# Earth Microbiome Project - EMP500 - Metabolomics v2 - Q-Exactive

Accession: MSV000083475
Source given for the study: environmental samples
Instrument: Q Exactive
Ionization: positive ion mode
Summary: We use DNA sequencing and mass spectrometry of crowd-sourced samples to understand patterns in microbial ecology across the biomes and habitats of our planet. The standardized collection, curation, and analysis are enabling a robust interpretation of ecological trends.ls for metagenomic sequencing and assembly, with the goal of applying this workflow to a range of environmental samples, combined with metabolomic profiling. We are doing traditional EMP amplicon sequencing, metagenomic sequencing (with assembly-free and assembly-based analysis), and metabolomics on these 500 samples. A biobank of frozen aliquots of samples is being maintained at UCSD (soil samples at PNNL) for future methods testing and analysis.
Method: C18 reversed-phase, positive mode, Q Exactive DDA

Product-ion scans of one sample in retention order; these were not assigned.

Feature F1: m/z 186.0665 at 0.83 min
58.0656 8
82.0652 31
86.0964 17
87.0996 16
131.0595 8
143.0603 10
158.0708 15
168.1019 10
168.1378 10
186.0664 100

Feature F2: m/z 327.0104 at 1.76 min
203.0882 31
244.9738 12
245.9776 20
246.0938 16
256.9936 23
272.9682 14
273.9726 51
296.9805 13
297.9832 100
327.0105 54

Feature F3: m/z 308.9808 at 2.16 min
70.0652 3
84.0806 3
86.0964 5
129.1017 3
158.0474 4
183.9587 3
210.9693 5
238.9641 29
266.9586 100
308.9802 63

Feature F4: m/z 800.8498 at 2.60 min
287.9754 2
289.9725 3
329.9964 4
331.9931 5
409.9217 24
411.9199 100
413.9178 27
427.9329 2
429.9308 9
431.9293 3

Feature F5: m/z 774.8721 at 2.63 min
60.0561 100
91.8702 2
186.8929 3
249.9739 3
259.9664 3
308.0134 11
309.0223 13
328.8916 98
387.9399 81
551.0906 3

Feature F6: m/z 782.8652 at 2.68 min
60.0561 100
266.8936 4
310.0117 6
311.0193 9
332.8878 80
374.2953 4
391.9361 65
502.9040 3
622.3220 4
658.0228 4

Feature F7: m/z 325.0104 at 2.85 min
201.0530 16
203.0688 100
224.9659 14
229.0483 28
236.9658 48
246.0739 22
253.9922 15
264.9607 93
281.9874 21
307.9657 31

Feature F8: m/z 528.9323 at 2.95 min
60.0560 21
86.0349 6
134.0585 6
135.0665 13
201.0324 5
207.0548 9
243.0546 100
260.0815 15
261.0656 6
278.0916 16

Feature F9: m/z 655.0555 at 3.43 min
60.0560 5
175.0978 5
177.0883 6
179.1039 20
199.0976 7
229.1196 100
241.1195 24
246.1461 6
258.1460 23
351.1671 6

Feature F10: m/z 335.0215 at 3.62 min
60.0560 100
86.0350 6
171.9392 55
173.9371 55
204.0764 9
248.1140 16
275.1252 12
293.1348 11
317.1469 8
318.1308 45

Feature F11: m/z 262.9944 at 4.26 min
108.0499 29
129.0608 100
172.0867 14
173.0707 4
193.0860 10
198.0658 6
215.0926 34
240.0883 8
251.8476 35
257.1151 6

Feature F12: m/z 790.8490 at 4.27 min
122.0711 23
172.0864 15
173.0712 15
189.1132 16
198.0665 15
203.0922 24
215.0925 100
245.1133 15
257.1142 48
274.1403 20

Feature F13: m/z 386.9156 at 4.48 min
227.1035 30
239.1038 14
249.8493 52
251.8476 100
252.9814 33
253.8451 18
253.9801 12
254.1148 46
256.1306 30
271.1413 37

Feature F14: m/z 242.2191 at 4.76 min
55.0547 15
67.0546 10
69.0703 12
81.0699 15
105.0700 15
157.1012 13
196.1190 9
224.1151 9
233.2134 18
242.2191 100

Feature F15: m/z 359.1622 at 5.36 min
107.0491 5
107.0856 5
109.1014 5
131.0852 5
147.0802 5
191.0678 14
256.2637 6
323.1988 15
341.2088 100
359.1626 54

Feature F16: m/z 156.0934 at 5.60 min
113.9633 2
114.9654 1
132.0513 4
133.0555 2
141.0698 60
156.0935 100

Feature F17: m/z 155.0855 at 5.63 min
72.9374 28
90.9477 17
95.0492 8
113.9637 50
119.0436 6
123.0460 10
131.9742 23
132.0513 100
141.0566 31
155.0854 15

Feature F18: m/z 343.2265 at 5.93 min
79.0544 34
81.0699 35
93.0701 37
105.0697 35
119.0854 32
133.1011 46
143.0857 35
145.1015 38
325.2167 44
343.2306 100

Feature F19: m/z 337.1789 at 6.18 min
81.0700 10
91.0542 8
93.0700 9
119.0855 7
133.1014 15
147.0800 7
157.1010 7
291.1735 8
319.2254 7
337.1776 100

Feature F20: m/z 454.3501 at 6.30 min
351.2871 31
367.2820 100
454.3503 27

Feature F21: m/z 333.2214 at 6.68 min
133.1011 100
135.0805 45
143.0855 28
171.1168 83
173.1321 37
195.1166 27
211.1478 33
260.1559 39
275.1796 69
333.2191 76

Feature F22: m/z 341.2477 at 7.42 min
117.0699 29
131.0856 24
143.0854 24
157.1013 24
171.1169 25
173.1326 21
267.2106 24
291.2109 23
309.2215 35
341.2441 100

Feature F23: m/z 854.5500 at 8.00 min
53.0193 7
60.0272 8
86.0966 50
118.0434 7
124.9999 11
175.9952 7
184.0732 100
316.8500 8
485.4294 10
600.5108 7

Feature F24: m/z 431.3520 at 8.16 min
81.0700 51
90.9767 50
95.0856 100
99.0441 75
109.1012 81
123.1168 68
147.1169 51
149.1323 50
203.1797 49
431.3573 55

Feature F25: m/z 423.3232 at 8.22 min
81.0702 9
93.0697 11
95.0858 10
109.1012 9
131.0858 7
257.0894 7
271.3391 8
367.9541 7
405.3365 8
423.3255 100

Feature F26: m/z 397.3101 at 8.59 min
81.0700 41
95.0855 100
107.0857 44
109.1013 93
121.1015 43
123.1168 53
177.0912 63
179.1068 50
205.1954 61
397.3056 94

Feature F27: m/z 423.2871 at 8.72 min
53.0452 6
63.9417 6
71.0857 10
83.0856 11
93.0698 8
95.0856 7
264.9675 8
397.8476 9
400.1827 7
423.2843 100

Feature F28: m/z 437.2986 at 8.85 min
109.0569 8
200.0752 8
398.2237 10
437.2961 100

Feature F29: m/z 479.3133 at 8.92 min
57.0704 6
69.0702 11
71.0859 6
81.0703 7
83.0854 9
109.1006 6
325.2114 6
416.1978 6
419.2910 14
479.3104 100

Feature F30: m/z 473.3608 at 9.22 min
64.9778 34
79.9300 3
189.0847 3
200.9525 25
253.0008 3
324.7612 3
455.9477 3
473.3601 100

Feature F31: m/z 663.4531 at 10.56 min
57.0703 41
147.1175 7
279.2006 7
327.0791 34
383.1411 57
439.2021 71
495.2652 100
551.3264 41
596.4796 6
607.3912 14

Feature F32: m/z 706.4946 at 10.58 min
57.0703 18
215.8906 4
257.9379 5
327.0779 10
383.1401 26
439.2034 54
495.2651 100
551.3317 27
607.3868 15
663.4495 6

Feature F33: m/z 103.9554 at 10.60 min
60.0812 18
62.9295 100

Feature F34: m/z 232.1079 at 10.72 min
69.0450 4
76.0054 3
83.0605 16
107.0602 5
110.0712 100
123.9814 3
129.1512 3
148.0863 7
150.0660 37
232.1064 55

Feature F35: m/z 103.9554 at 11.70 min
60.0813 7
62.9294 100

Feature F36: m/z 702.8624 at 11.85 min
90.9766 54
158.9640 58
226.9514 100
294.9394 5
362.9268 11

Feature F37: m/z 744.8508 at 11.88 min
64.9777 50
90.9766 5
158.9640 5
200.9519 100
336.9266 28

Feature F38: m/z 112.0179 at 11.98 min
70.9420 100
88.0043 4
88.9524 66
89.0019 67
98.0072 27
106.9628 17

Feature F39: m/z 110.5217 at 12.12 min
69.9336 4
72.9374 4
77.9989 18
87.0041 100
88.0042 24
90.9476 4
96.0093 7
97.0095 11
108.9582 2

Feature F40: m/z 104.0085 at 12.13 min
58.0656 3
60.9869 5
62.9295 29
78.9972 15
97.0076 100
99.0033 8
